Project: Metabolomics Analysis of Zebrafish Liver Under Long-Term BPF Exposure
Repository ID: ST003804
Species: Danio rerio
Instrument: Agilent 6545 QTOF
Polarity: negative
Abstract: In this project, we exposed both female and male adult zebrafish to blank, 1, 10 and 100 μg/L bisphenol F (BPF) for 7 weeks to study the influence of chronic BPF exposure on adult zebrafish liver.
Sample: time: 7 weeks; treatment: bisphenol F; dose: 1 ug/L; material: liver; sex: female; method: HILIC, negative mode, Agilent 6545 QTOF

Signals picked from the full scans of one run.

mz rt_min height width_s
281.0 18.81 3.8e2 28
265.0 18.81 2.6e2 9
246.0 19.03 3.0e2 12
491.0 19.10 3.0e2 37
957.0 19.23 2.4e2 9
246.0 19.28 3.2e2 10
196.0 19.28 3.0e2 26
85.0 19.30 3.3e2 32
95.0 19.37 2.8e2 17
281.0 19.40 3.3e2 15
325.0 19.48 3.1e2 18
103.0 19.57 3.4e2 127
196.0 19.63 3.2e2 6
325.0 19.65 2.8e2 10
95.0 19.65 2.7e2 7
85.0 19.73 3.6e2 21
265.0 19.75 2.9e2 20
196.0 19.82 3.0e2 15
95.0 19.83 2.7e2 7
129.0 20.02 2.4e2 5
491.0 20.13 3.1e2 46
196.0 20.23 2.8e2 11
246.0 20.27 2.4e2 8
95.0 20.45 3.4e2 18
179.0 20.45 2.3e2 12
325.0 20.57 2.8e2 24
281.0 20.62 3.6e2 74
85.0 20.63 3.5e2 113
491.0 20.68 2.6e2 9
196.0 20.80 3.2e2 13
325.0 20.82 2.5e2 7
281.0 20.88 3.2e2 58
491.0 21.02 3.0e2 26
196.0 21.08 3.3e2 22
491.0 21.42 2.9e2 8
957.0 21.48 2.7e2 7
179.0 21.65 2.6e2 9
325.0 21.68 2.7e2 8
196.0 21.73 3.8e2 28
103.0 21.85 3.3e2 16
281.0 21.93 3.6e2 34
85.0 22.02 3.0e2 14
246.0 22.07 3.1e2 8
491.0 22.12 3.1e2 40
196.0 22.22 3.3e2 6
103.0 22.32 3.5e2 26
325.0 22.32 2.6e2 16
246.0 22.39 2.6e2 18
95.0 22.47 2.6e2 12
491.0 22.55 2.8e2 14
85.0 22.59 3.0e2 15
957.0 22.60 2.7e2 9
196.0 22.62 2.7e2 21
103.0 22.74 2.8e2 21
103.0 23.07 3.1e2 21
196.0 23.09 3.6e2 23
85.0 23.10 3.3e2 34
325.0 23.10 3.1e2 11
246.0 23.12 2.7e2 7
95.0 23.24 3.1e2 16
129.0 23.25 2.5e2 12
281.0 23.27 3.7e2 69
103.0 23.42 3.1e2 12
95.0 23.49 3.1e2 19
196.0 23.50 3.6e2 5
325.0 23.60 2.6e2 14
